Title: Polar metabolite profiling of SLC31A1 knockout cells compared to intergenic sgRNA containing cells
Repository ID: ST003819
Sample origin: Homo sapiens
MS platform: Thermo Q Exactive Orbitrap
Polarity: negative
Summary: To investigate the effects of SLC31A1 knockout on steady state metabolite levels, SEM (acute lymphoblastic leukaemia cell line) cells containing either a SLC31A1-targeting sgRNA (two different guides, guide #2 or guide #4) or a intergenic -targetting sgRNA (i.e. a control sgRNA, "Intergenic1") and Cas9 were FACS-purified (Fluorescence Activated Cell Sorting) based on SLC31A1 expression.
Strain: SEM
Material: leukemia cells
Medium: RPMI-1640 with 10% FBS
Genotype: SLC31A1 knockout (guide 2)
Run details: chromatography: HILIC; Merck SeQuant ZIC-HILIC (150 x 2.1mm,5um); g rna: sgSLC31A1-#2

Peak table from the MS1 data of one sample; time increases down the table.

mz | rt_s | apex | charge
358.838 | 933 | 1.1e5 | -
191.020 | 934 | 9.6e5 | 1
260.874 | 934 | 5.5e5 | -
282.856 | 934 | 1.9e5 | -
790.942 | 934 | 1.2e5 | 1
544.846 | 934 | 8.9e4 | 1
227.020 | 934 | 8.5e4 | -
275.005 | 934 | 8.4e4 | -
318.858 | 935 | 1.0e6 | -
245.971 | 935 | 4.0e5 | -
336.899 | 935 | 3.6e5 | 1
407.902 | 935 | 3.5e5 | -
158.925 | 935 | 2.5e5 | -
96.960 | 935 | 1.5e5 | -
486.876 | 935 | 1.4e5 | 1
362.822 | 935 | 1.2e5 | -
414.876 | 935 | 1.1e5 | -
174.947 | 935 | 9.1e4 | -
408.899 | 937 | 2.4e5 | -
340.840 | 937 | 2.3e5 | -
474.843 | 937 | 1.8e5 | 1
317.874 | 937 | 9.4e4 | -
346.992 | 937 | 9.0e4 | -
335.902 | 937 | 8.7e4 | -
118.942 | 937 | 8.5e4 | -
137.941 | 938 | 1.7e5 | -
139.007 | 938 | 1.3e5 | -
562.858 | 939 | 2.7e5 | 1
388.892 | 939 | 1.7e5 | -
115.004 | 939 | 1.4e5 | -
484.880 | 940 | 7.6e5 | 1
466.869 | 941 | 1.5e5 | -
398.825 | 946 | 1.3e5 | -
411.998 | 950 | 1.3e5 | 1
292.891 | 957 | 7.5e5 | -
135.030 | 957 | 7.5e5 | -
370.869 | 959 | 2.5e5 | -
370.945 | 959 | 1.3e5 | -
221.970 | 963 | 2.1e5 | 2
311.902 | 963 | 1.2e5 | -
